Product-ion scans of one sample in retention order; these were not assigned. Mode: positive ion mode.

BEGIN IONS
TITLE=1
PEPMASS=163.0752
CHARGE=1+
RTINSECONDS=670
55.0544 6
57.0700 13
77.0382 3
89.0595 11
105.0333 100
106.0366 3
145.0651 3
163.0750 38
END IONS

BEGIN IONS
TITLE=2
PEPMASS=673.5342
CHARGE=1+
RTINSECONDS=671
75.0260 100
93.0365 7
117.0729 28
286.2190 25
304.2296 10
328.2647 10
END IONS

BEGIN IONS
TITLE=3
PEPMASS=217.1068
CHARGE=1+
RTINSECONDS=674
55.0545 4
69.0698 7
83.0490 21
89.0592 4
101.0594 14
111.0439 48
115.9185 3
127.0750 3
155.0700 100
156.0744 5
173.0806 76
188.0571 3
199.0964 4
217.1055 90
END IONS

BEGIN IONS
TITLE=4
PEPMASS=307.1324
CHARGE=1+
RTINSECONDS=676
131.0492 8
203.0700 100
204.0731 6
251.0696 9
279.0645 4
288.2193 9
307.1320 62
END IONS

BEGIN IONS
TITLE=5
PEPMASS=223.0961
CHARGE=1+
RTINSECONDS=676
96.9717 3
97.9685 6
113.9635 12
137.9641 21
138.9718 6
140.9611 7
141.9583 12
149.0231 100
150.0262 6
155.9749 5
156.9826 5
159.9457 8
177.0548 6
182.9616 8
END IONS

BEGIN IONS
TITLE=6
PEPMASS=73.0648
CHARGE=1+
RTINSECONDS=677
66.1782 18
69.7152 22
73.0648 100
END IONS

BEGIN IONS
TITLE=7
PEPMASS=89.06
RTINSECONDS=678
70.0613 21
70.0650 94
72.0441 100
72.0806 41
END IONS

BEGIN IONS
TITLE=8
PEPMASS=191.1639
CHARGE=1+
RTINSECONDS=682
57.0701 4
59.0493 28
108.9040 5
149.0231 100
149.9307 4
150.0267 20
END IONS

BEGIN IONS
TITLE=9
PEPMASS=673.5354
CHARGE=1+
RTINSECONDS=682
75.0259 100
93.0363 6
117.0727 33
286.2188 22
304.2288 9
328.2655 7
END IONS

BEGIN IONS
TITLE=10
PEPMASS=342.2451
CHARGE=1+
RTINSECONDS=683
75.0260 73
105.0333 8
109.1013 5
117.0730 5
163.0751 19
200.7948 5
245.0792 5
301.1404 100
302.1447 9
END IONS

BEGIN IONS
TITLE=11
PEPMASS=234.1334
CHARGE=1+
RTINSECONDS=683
59.9500 4
65.0439 4
101.0602 7
111.0437 20
136.8435 5
155.0700 45
173.0800 57
180.0350 5
217.1067 100
218.1092 15
END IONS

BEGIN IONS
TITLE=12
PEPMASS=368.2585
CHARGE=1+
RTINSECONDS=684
54.0054 6
61.9153 8
66.0696 7
125.0862 9
142.9491 8
163.0392 18
169.1319 9
186.2219 14
212.1539 8
221.0012 10
327.0787 32
368.2575 100
END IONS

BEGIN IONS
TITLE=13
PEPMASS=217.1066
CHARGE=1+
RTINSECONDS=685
51.9056 3
69.0699 4
83.0489 21
101.0596 7
111.0440 34
111.1164 4
133.9305 4
155.0700 97
173.0808 77
217.1049 100
END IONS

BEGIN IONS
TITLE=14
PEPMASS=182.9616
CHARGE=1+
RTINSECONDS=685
69.0447 28
75.0259 33
99.9691 9
103.9555 10
117.9795 3
143.0633 67
167.0996 100
168.1021 3
169.0792 10
END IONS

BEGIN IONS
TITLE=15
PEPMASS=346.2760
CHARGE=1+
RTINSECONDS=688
75.0259 100
93.0364 6
117.0728 15
230.2110 4
242.2292 5
286.2189 63
287.2212 8
304.2294 20
END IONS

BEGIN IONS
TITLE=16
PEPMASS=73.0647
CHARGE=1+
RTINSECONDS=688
52.7922 40
56.0497 57
60.4452 40
64.1145 39
73.0647 100
END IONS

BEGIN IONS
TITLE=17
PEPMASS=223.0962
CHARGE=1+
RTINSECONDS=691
97.9686 8
113.9638 8
137.9642 28
138.9722 4
140.9615 7
141.9588 11
149.0233 100
155.9748 4
159.9458 9
177.0549 10
182.9622 11
200.9722 3
END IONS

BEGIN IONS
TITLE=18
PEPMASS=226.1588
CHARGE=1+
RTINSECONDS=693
57.9349 2
94.0128 2
98.9608 9
99.9690 29
114.9557 8
115.9636 3
117.9792 20
139.9875 8
143.9589 20
161.9690 3
186.2215 14
226.1584 100
END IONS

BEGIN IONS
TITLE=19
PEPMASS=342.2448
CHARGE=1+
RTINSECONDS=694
75.0260 100
81.0695 8
104.9612 6
112.0708 7
117.0726 24
186.7996 7
256.2059 8
301.1416 52
317.1382 7
331.1020 7
END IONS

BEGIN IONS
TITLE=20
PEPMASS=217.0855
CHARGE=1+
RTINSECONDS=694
72.8994 3
82.0609 3
83.0489 8
101.0593 5
111.0439 37
147.0447 4
155.0698 58
160.1828 4
173.0804 52
185.0592 5
199.0756 7
217.0855 100
END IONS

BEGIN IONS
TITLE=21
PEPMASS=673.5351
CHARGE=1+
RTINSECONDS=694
75.0259 100
93.0365 5
117.0727 30
286.2189 18
304.2282 8
328.2664 9
END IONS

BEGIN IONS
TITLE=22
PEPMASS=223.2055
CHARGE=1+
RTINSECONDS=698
73.0646 7
113.9636 11
125.0954 3
137.9639 32
138.9718 9
141.9587 11
149.0231 100
150.0263 8
155.9739 3
156.9823 4
159.9456 8
177.0549 4
182.9617 11
200.9725 4
223.2048 20
END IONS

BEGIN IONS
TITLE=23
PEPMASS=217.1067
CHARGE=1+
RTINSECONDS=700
83.0491 11
111.0436 35
135.9258 7
155.0699 65
173.0806 52
185.0599 7
199.0769 5
199.0957 9
217.1055 100
END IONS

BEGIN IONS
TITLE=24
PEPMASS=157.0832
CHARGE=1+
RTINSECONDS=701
70.9987 3
75.0261 23
90.0569 3
102.0908 4
115.9640 15
116.0706 3
157.0835 100
END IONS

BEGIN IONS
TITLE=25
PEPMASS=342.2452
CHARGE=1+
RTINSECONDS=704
54.0365 6
75.0260 100
110.8800 6
112.9570 6
163.0747 12
178.2209 7
200.9274 6
256.2122 8
301.1414 55
END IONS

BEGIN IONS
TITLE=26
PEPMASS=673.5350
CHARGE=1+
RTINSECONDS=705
75.0259 100
89.0413 3
93.0364 6
117.0728 28
286.2189 21
304.2291 9
328.2649 10
END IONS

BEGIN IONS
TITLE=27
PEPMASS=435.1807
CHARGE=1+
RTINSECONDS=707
88.0754 7
99.9548 6
149.0231 33
157.0833 48
191.0341 11
203.0703 100
302.2835 7
314.0988 7
END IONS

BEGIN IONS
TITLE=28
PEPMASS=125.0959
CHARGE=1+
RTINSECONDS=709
124.0867 100
125.0360 10
125.0712 16
125.0821 45
125.0899 8
END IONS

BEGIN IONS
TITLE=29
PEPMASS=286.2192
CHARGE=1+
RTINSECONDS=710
59.0754 4
75.0260 100
79.9133 5
93.0365 5
137.0593 9
170.1142 5
177.9890 4
242.2304 34
260.2402 6
286.2192 70
END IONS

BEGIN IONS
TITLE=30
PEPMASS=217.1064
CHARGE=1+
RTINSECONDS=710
83.0490 8
101.0594 9
111.0439 31
155.0700 77
173.0802 52
199.1885 4
199.2066 4
217.1052 100
END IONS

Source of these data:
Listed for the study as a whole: Bacteria, Fungi
Mass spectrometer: Q Exactive Plus
Preparation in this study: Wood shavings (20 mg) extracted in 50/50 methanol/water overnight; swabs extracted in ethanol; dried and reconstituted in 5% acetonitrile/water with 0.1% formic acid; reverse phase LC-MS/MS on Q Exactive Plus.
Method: reverse phase LC-MS/MS, Q Exactive Plus
Extract: ethanol swab extract
Material: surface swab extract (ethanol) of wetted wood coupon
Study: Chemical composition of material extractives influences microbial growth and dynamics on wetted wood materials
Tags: metabolomics, built environment, wood
MassIVE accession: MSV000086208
